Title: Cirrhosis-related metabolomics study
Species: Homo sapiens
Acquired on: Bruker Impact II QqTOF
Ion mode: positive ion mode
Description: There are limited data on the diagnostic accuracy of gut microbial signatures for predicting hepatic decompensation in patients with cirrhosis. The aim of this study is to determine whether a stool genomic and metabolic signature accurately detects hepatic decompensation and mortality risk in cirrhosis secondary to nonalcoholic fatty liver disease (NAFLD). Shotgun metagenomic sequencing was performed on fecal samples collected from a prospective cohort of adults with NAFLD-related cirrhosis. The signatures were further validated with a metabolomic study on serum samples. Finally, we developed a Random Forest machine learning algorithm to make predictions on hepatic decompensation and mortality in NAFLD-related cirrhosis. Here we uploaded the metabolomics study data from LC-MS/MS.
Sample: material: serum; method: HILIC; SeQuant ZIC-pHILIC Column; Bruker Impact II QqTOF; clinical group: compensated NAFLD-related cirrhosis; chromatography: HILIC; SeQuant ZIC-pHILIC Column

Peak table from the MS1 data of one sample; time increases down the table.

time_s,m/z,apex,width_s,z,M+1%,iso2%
727,333.134,8.0e2,40,-,-,-
727,263.019,1.0e3,7,-,-,-
728,102.131,4.2e2,11,-,-,-
728,428.285,4.2e2,5,-,-,-
731,247.216,4.7e2,7,-,-,-
731,311.151,8.6e2,37,-,-,-
731,311.207,5.7e2,9,-,-,-
733,116.074,4.6e2,6,-,-,-
735,140.006,5.2e2,9,-,-,-
739,298.059,4.7e2,8,-,-,-
740,116.990,7.1e2,32,-,-,-
741,83.025,1.2e3,39,-,-,-
743,95.064,7.1e2,19,-,-,-
743,177.013,6.6e2,6,-,-,-
745,132.106,5.3e2,7,-,-,-
752,325.170,3.8e2,6,-,-,-
752,119.093,6.0e2,21,-,-,-
753,125.075,1.0e3,58,-,-,-
753,311.207,5.6e2,14,-,-,-
754,177.012,6.0e2,11,-,-,-
756,200.046,9.9e2,34,-,-,-
758,108.059,1.9e3,20,-,-,-
758,311.153,7.5e2,19,-,-,-
759,171.101,1.7e3,25,-,-,-
761,159.001,8.0e2,12,-,-,-
762,157.174,5.1e2,5,-,-,-
765,102.132,4.6e2,8,-,-,-
767,313.221,1.1e3,9,-,-,-
767,314.230,8.9e2,10,-,-,-
767,247.215,3.7e2,13,-,-,-
769,593.011,1.1e3,8,-,-,-
769,478.014,8.4e2,6,-,-,-
769,135.028,8.2e2,5,-,-,-
769,312.211,7.2e2,8,-,-,-
769,252.984,6.2e2,8,-,-,-
769,942.949,4.9e2,5,-,-,-
769,311.206,1.7e3,13,-,-,-
769,295.175,1.3e3,9,-,-,-
769,708.004,8.0e2,5,-,-,-
769,597.965,4.8e2,6,-,-,-
770,248.027,1.3e3,8,-,-,-
770,231.000,8.5e2,6,-,-,-
770,116.005,6.2e2,5,-,-,-
771,137.988,1.3e3,11,-,-,-
771,329.216,8.1e2,9,-,-,-
771,120.961,5.4e2,10,-,-,-
774,130.054,8.2e2,36,-,-,-
775,212.100,8.0e2,3,-,-,-
775,157.066,6.8e2,24,-,-,-
775,294.158,5.9e2,5,-,-,-
776,123.059,4.0e2,6,-,-,-
776,116.075,3.6e2,8,-,-,-
778,175.033,7.0e2,24,-,-,-
780,132.106,4.8e2,18,-,-,-
781,116.990,5.8e2,7,-,-,-
781,171.100,1.6e3,24,-,-,-
783,311.153,6.8e2,21,-,-,-
787,159.000,6.8e2,23,-,-,-
788,132.106,3.9e2,5,-,-,-
791,246.212,2.4e3,271,-,-,-
793,116.990,4.9e2,17,-,-,-
796,315.238,6.0e2,11,-,-,-
797,157.174,4.5e2,7,-,-,-
797,333.135,6.2e2,34,-,-,-
797,86.100,3.9e2,4,-,-,-
799,102.132,4.5e2,5,-,-,-
802,200.046,1.1e3,11,-,-,-
803,159.000,4.7e2,3,-,-,-
806,179.133,6.9e2,15,-,-,-
808,102.131,5.7e2,25,-,-,-
808,357.255,4.5e2,5,-,-,-
813,116.990,6.9e2,14,-,-,-
815,114.070,2.0e3,187,-,-,-
816,177.012,6.4e2,12,-,-,-
817,159.002,6.1e2,13,-,-,-
820,116.075,4.2e2,9,-,-,-
825,177.012,5.8e2,18,-,-,-
825,264.223,5.7e2,12,-,-,-
825,81.034,4.8e2,8,-,-,-
826,159.001,6.9e2,26,-,-,-
827,119.094,5.2e2,11,-,-,-
828,162.117,4.9e2,4,-,-,-
828,82.029,3.8e2,4,-,-,-
829,140.073,4.0e2,6,-,-,-
833,175.033,7.8e2,117,-,-,-
838,81.034,5.6e2,9,-,-,-
838,157.175,4.1e2,3,-,-,-
840,311.206,6.7e2,57,-,-,-
842,116.990,6.2e2,9,-,-,-
846,171.101,4.2e2,4,-,-,-
846,116.990,4.6e2,8,-,-,-
846,228.200,4.5e2,3,-,-,-
852,125.074,5.5e2,8,-,-,-
855,206.108,6.9e2,5,-,-,-
855,217.043,4.6e2,5,-,-,-
858,311.208,6.5e2,9,-,-,-
862,264.223,5.2e2,8,-,-,-
862,224.118,1.4e3,15,-,-,-
864,159.001,7.3e2,28,-,-,-
868,204.158,9.1e2,23,-,-,-
872,104.111,6.6e2,18,-,-,-
874,264.222,5.2e2,6,-,-,-
879,116.990,7.0e2,19,-,-,-
880,190.168,7.0e2,15,-,-,-
880,159.001,5.6e2,3,-,-,-
881,140.073,4.2e2,7,-,-,-
882,130.091,8.8e2,14,-,-,-
882,104.111,5.1e2,7,-,-,-
884,102.131,5.0e2,10,-,-,-
884,205.161,6.5e2,11,-,-,-
887,175.149,2.7e3,17,-,-,-
888,264.222,5.6e2,8,-,-,-
891,81.034,5.4e2,21,-,-,-
896,104.111,4.8e2,3,-,-,-
896,315.238,7.6e2,52,-,-,-
897,329.218,6.5e2,3,-,-,-
898,205.159,5.3e2,3,-,-,-
898,125.075,4.8e2,6,-,-,-
899,157.085,5.4e2,4,-,-,-
900,177.013,7.1e2,9,-,-,-
901,159.001,7.3e2,13,-,-,-
903,104.110,5.3e2,5,-,-,-
904,264.222,6.6e2,8,-,-,-
904,81.034,5.8e2,3,-,-,-
904,188.144,6.4e2,12,-,-,-
904,217.044,5.8e2,5,-,-,-
905,119.094,4.9e2,7,-,-,-
906,157.085,6.5e2,5,-,-,-
907,200.045,4.5e2,5,-,-,-
907,116.990,6.2e2,8,-,-,-
910,177.012,6.7e2,4,-,-,-
910,125.075,5.3e2,3,-,-,-
911,81.034,3.7e2,6,-,-,-
912,315.239,1.0e3,22,-,-,-
914,131.122,5.2e2,6,-,-,-
917,329.216,4.5e2,3,-,-,-
917,116.990,6.7e2,25,-,-,-
920,162.136,8.3e2,13,-,-,-
921,130.091,1.5e3,10,-,-,-
921,116.074,5.0e2,8,-,-,-
922,73.068,5.0e2,5,-,-,-
923,183.117,5.8e2,8,-,-,-
925,217.044,6.1e2,27,-,-,-
925,147.117,5.4e2,9,-,-,-
926,191.144,1.0e3,10,-,-,-
927,311.207,8.3e2,69,-,-,-
929,177.014,6.5e2,2,-,-,-
929,309.169,5.8e2,4,-,-,-
929,162.138,5.4e2,5,-,-,-
929,329.219,4.6e2,5,-,-,-
930,175.033,9.2e2,18,-,-,-
933,178.064,6.0e2,4,-,-,-
933,148.065,7.3e2,11,-,-,-
936,217.042,6.2e2,4,-,-,-
936,143.059,6.5e2,15,-,-,-
938,329.222,4.1e2,5,-,-,-
940,116.075,5.9e2,3,-,-,-
940,175.125,4.7e2,3,-,-,-
941,228.201,4.7e2,2,-,-,-
941,159.001,7.3e2,82,-,-,-
941,177.013,5.3e2,10,-,-,-
944,189.140,5.7e2,6,-,-,-
944,110.075,1.1e3,12,-,-,-
944,331.154,1.0e3,15,-,-,-
945,310.175,8.1e2,19,-,-,-
946,315.238,7.2e2,30,-,-,-
946,148.065,5.5e2,10,-,-,-
947,116.075,7.6e2,7,-,-,-
949,73.067,5.6e2,3,-,-,-
950,178.064,4.2e2,3,-,-,-
950,177.011,5.0e2,8,-,-,-
951,161.133,5.1e2,4,-,-,-
952,329.216,5.4e2,12,-,-,-
953,148.066,7.2e2,3,-,-,-
957,175.033,7.8e2,29,-,-,-
961,295.156,2.3e3,19,-,-,-
962,189.140,9.5e2,14,-,-,-
964,337.179,7.4e2,5,-,-,-
964,217.043,7.1e2,16,-,-,-
964,191.082,6.6e2,30,-,-,-
969,245.085,5.4e2,8,-,-,-
971,212.101,7.2e2,10,-,-,-
971,161.133,6.9e2,22,-,-,-
972,101.111,1.0e3,18,-,-,-
972,337.185,1.0e3,7,-,-,-
972,645.364,7.6e2,13,-,-,-
975,477.280,1.3e3,19,-,-,-
975,315.206,1.3e3,13,-,-,-
975,623.384,9.8e2,19,-,-,-
975,358.207,6.9e2,10,-,-,-
976,177.012,5.7e2,20,-,-,-
976,102.095,8.4e2,13,-,-,-
977,119.094,6.7e2,23,-,-,-
977,155.980,6.0e2,3,-,-,-
979,212.102,5.9e2,7,-,-,-
979,116.989,3.7e2,7,-,-,-
981,329.217,6.1e2,4,-,-,-
983,337.179,2.3e3,17,-,-,-
984,155.979,4.9e2,10,-,-,-
986,277.020,5.3e2,10,-,-,-
